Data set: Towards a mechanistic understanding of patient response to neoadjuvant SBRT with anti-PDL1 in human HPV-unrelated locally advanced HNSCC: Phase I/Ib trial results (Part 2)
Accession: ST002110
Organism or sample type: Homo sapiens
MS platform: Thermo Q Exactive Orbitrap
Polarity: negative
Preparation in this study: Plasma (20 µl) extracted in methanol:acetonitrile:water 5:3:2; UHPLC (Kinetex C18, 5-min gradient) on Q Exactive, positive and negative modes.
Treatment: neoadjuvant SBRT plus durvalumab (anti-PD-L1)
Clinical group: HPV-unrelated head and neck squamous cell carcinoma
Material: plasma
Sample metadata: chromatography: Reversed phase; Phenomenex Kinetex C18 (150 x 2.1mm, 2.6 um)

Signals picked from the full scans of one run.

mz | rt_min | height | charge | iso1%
134.046 | 0.22 | 5.1e3 | - | -
160.841 | 0.22 | 4.0e3 | - | -
239.077 | 0.22 | 4.0e3 | - | -
153.867 | 0.24 | 6.1e3 | - | -
193.951 | 0.24 | 5.8e3 | - | -
123.007 | 0.24 | 5.4e3 | - | -
170.081 | 0.24 | 5.0e3 | - | -
207.945 | 0.24 | 4.6e3 | - | -
201.077 | 0.24 | 4.4e3 | - | -
192.958 | 0.25 | 5.2e3 | - | -
148.039 | 0.25 | 4.7e3 | - | -
201.025 | 0.25 | 3.5e4 | - | -
246.886 | 0.25 | 1.1e4 | - | -
188.009 | 0.25 | 8.0e3 | - | -
154.050 | 0.25 | 4.9e3 | - | -
183.102 | 0.26 | 7.9e3 | - | -
144.044 | 0.26 | 6.7e3 | - | -
205.072 | 0.26 | 6.4e3 | - | -
139.039 | 0.26 | 5.2e3 | - | -
235.170 | 0.26 | 5.0e3 | - | -
119.034 | 0.26 | 4.1e3 | - | -
153.055 | 0.26 | 4.0e3 | - | -
302.952 | 0.28 | 6.3e3 | - | -
131.035 | 0.29 | 1.3e4 | - | -
178.942 | 0.30 | 3.0e4 | - | -
189.966 | 0.30 | 5.4e3 | - | -
140.070 | 0.30 | 5.1e3 | - | -
175.951 | 0.30 | 4.6e3 | - | -
158.977 | 0.31 | 1.5e5 | 1 | 12
164.926 | 0.31 | 7.4e4 | 1 | 8
136.931 | 0.31 | 3.8e4 | - | -
220.960 | 0.31 | 3.1e4 | - | -
144.922 | 0.31 | 2.7e4 | - | -
256.959 | 0.31 | 2.3e4 | - | -
218.982 | 0.31 | 1.6e4 | - | -
194.923 | 0.31 | 1.3e4 | - | -
204.966 | 0.31 | 1.1e4 | - | -
107.925 | 0.31 | 1.0e4 | - | -
92.928 | 0.31 | 9.7e3 | - | -
260.941 | 0.31 | 8.1e3 | - | -
288.936 | 0.31 | 7.8e3 | - | -
191.946 | 0.31 | 6.5e3 | - | -
130.965 | 0.31 | 5.4e3 | - | -
125.023 | 0.31 | 5.2e3 | - | -
154.897 | 0.31 | 5.1e3 | - | -
153.913 | 0.31 | 4.8e3 | - | -
105.029 | 0.31 | 4.8e3 | - | -
126.934 | 0.31 | 4.4e3 | - | -
128.003 | 0.31 | 4.0e3 | - | -
207.941 | 0.31 | 3.0e4 | - | -
150.953 | 0.31 | 1.0e4 | - | -
89.924 | 0.31 | 9.3e3 | - | -
161.947 | 0.31 | 6.3e3 | - | -
232.997 | 0.31 | 6.2e3 | - | -
120.953 | 0.31 | 4.9e3 | - | -
240.981 | 0.31 | 4.6e3 | - | -
186.953 | 0.31 | 3.7e3 | - | -
118.925 | 0.32 | 2.5e4 | - | -
208.939 | 0.32 | 1.3e4 | - | -
180.939 | 0.32 | 1.1e4 | - | -
169.122 | 0.32 | 4.9e3 | - | -
261.914 | 0.32 | 4.8e3 | - | -
86.006 | 0.32 | 4.6e3 | - | -
96.976 | 0.32 | 4.6e3 | - | -
160.976 | 0.33 | 1.6e5 | - | -
172.993 | 0.33 | 1.2e5 | - | -
130.982 | 0.33 | 4.4e4 | - | -
242.943 | 0.33 | 3.3e4 | - | -
166.923 | 0.33 | 2.3e4 | - | -
144.998 | 0.33 | 2.3e4 | - | -
178.948 | 0.33 | 2.1e4 | - | -
304.914 | 0.33 | 1.9e4 | - | -
214.948 | 0.33 | 1.9e4 | - | -
224.938 | 0.33 | 1.9e4 | - | -
192.964 | 0.33 | 1.8e4 | - | -
318.929 | 0.33 | 1.6e4 | - | -
208.960 | 0.33 | 1.6e4 | - | -
162.967 | 0.33 | 1.5e4 | - | -
276.919 | 0.33 | 1.4e4 | - | -
226.965 | 0.33 | 6.6e3 | - | -
222.976 | 0.33 | 6.4e3 | - | -
221.946 | 0.33 | 6.3e3 | - | -
235.962 | 0.33 | 6.0e3 | - | -
238.954 | 0.33 | 6.0e3 | - | -
190.967 | 0.33 | 5.1e3 | - | -
130.058 | 0.33 | 4.9e3 | - | -
232.921 | 0.33 | 4.9e3 | - | -
213.149 | 0.33 | 4.9e3 | - | -
135.956 | 0.33 | 3.9e3 | - | -
187.009 | 0.34 | 6.8e4 | - | -
138.928 | 0.34 | 1.2e4 | - | -
190.975 | 0.34 | 1.1e4 | - | -
148.948 | 0.34 | 9.9e3 | - | -
206.979 | 0.34 | 9.0e3 | - | -
332.945 | 0.34 | 8.2e3 | - | -
322.886 | 0.34 | 6.0e3 | - | -
257.925 | 0.34 | 5.6e3 | - | -
172.141 | 0.34 | 5.0e3 | - | -
144.040 | 0.34 | 4.7e3 | - | -
91.930 | 0.35 | 2.3e4 | - | -
131.035 | 0.35 | 1.1e4 | - | -
137.023 | 0.35 | 1.1e4 | - | -
102.987 | 0.35 | 1.1e4 | - | -
90.922 | 0.35 | 6.6e3 | - | -
132.943 | 0.35 | 6.0e3 | - | -
109.014 | 0.35 | 5.6e3 | - | -
171.955 | 0.35 | 4.4e3 | - | -
153.922 | 0.36 | 4.6e3 | - | -
148.964 | 0.37 | 5.3e3 | - | -
146.996 | 0.37 | 4.9e3 | - | -
151.951 | 0.37 | 6.0e3 | - | -
161.979 | 0.37 | 5.8e3 | - | -
167.045 | 0.37 | 5.1e3 | - | -
192.958 | 0.37 | 4.9e3 | - | -
131.035 | 0.38 | 1.2e4 | - | -
106.003 | 0.38 | 5.0e3 | - | -
323.884 | 0.39 | 6.5e3 | - | -
151.025 | 0.39 | 5.0e3 | - | -
154.946 | 0.39 | 4.5e3 | - | -
155.960 | 0.40 | 8.0e3 | - | -
337.900 | 0.40 | 5.6e3 | - | -
133.014 | 0.40 | 5.5e3 | - | -
100.014 | 0.40 | 5.3e3 | - | -
151.014 | 0.40 | 4.1e3 | - | -
118.925 | 0.41 | 2.2e4 | - | -
162.967 | 0.41 | 1.2e4 | - | -
153.912 | 0.41 | 4.6e3 | - | -
248.924 | 0.42 | 8.1e3 | - | -
197.903 | 0.42 | 6.7e3 | - | -
148.014 | 0.43 | 4.8e3 | - | -
131.035 | 0.44 | 7.6e3 | - | -
156.920 | 0.44 | 4.8e3 | - | -
235.962 | 0.44 | 4.6e3 | - | -
135.956 | 0.44 | 4.9e3 | - | -
148.938 | 0.44 | 4.7e3 | - | -
336.902 | 0.45 | 7.3e3 | - | -
220.995 | 0.45 | 5.1e3 | - | -
162.019 | 0.45 | 5.1e3 | - | -
148.918 | 0.46 | 1.4e4 | - | -
159.040 | 0.46 | 4.9e3 | - | -
109.014 | 0.46 | 4.6e3 | - | -
187.061 | 0.46 | 4.6e3 | - | -
130.013 | 0.46 | 4.5e3 | - | -
162.933 | 0.47 | 1.6e4 | - | -
120.923 | 0.47 | 5.8e3 | - | -
117.044 | 0.47 | 4.7e3 | - | -
147.920 | 0.48 | 1.2e4 | - | -
176.969 | 0.48 | 8.8e3 | - | -
147.963 | 0.48 | 7.3e3 | - | -
102.932 | 0.48 | 6.8e3 | - | -
162.954 | 0.48 | 5.1e3 | - | -
204.991 | 0.48 | 4.9e3 | - | -
130.965 | 0.48 | 4.6e3 | - | -
138.889 | 0.48 | 4.2e3 | - | -
147.019 | 0.48 | 4.1e3 | - | -
142.995 | 0.48 | 3.8e3 | - | -
215.914 | 0.48 | 3.4e3 | - | -
131.035 | 0.49 | 1.0e4 | - | -
105.029 | 0.49 | 5.7e3 | - | -
221.946 | 0.49 | 4.9e3 | - | -
175.950 | 0.49 | 4.4e3 | - | -
146.071 | 0.49 | 4.4e3 | - | -
187.987 | 0.49 | 4.3e3 | - | -
235.962 | 0.49 | 4.3e3 | - | -
112.050 | 0.49 | 4.1e3 | - | -
149.936 | 0.50 | 5.5e4 | - | -
193.926 | 0.50 | 3.8e4 | - | -
176.949 | 0.50 | 1.1e4 | - | -
121.941 | 0.50 | 9.2e3 | - | -
153.923 | 0.50 | 5.5e3 | - | -
216.966 | 0.50 | 5.1e3 | - | -
127.872 | 0.50 | 4.6e3 | - | -
234.975 | 0.51 | 5.6e4 | - | -
177.967 | 0.51 | 5.0e4 | - | -
235.973 | 0.51 | 4.9e4 | - | -
163.951 | 0.51 | 4.4e4 | - | -
160.938 | 0.51 | 4.2e4 | - | -
146.922 | 0.51 | 3.8e4 | - | -
221.957 | 0.51 | 3.6e4 | - | -
90.932 | 0.51 | 3.5e4 | - | -
236.971 | 0.51 | 1.9e4 | - | -
243.909 | 0.51 | 1.7e4 | - | -
106.927 | 0.51 | 1.6e4 | - | -
162.967 | 0.51 | 1.5e4 | - | -
222.955 | 0.51 | 1.3e4 | - | -
255.822 | 0.51 | 1.1e4 | - | -
139.907 | 0.51 | 7.3e3 | - | -
119.961 | 0.51 | 7.0e3 | - | -
322.886 | 0.51 | 6.7e3 | - | -
108.923 | 0.51 | 6.6e3 | - | -
130.086 | 0.51 | 6.0e3 | - | -
136.893 | 0.51 | 5.6e3 | - | -
295.889 | 0.51 | 5.1e3 | - | -
140.070 | 0.51 | 4.9e3 | - | -
125.023 | 0.51 | 4.8e3 | - | -
213.149 | 0.51 | 4.4e3 | - | -
151.061 | 0.51 | 4.2e3 | - | -
119.946 | 0.51 | 4.1e3 | - | -
325.818 | 0.52 | 5.8e3 | - | -
116.948 | 0.52 | 4.0e3 | - | -
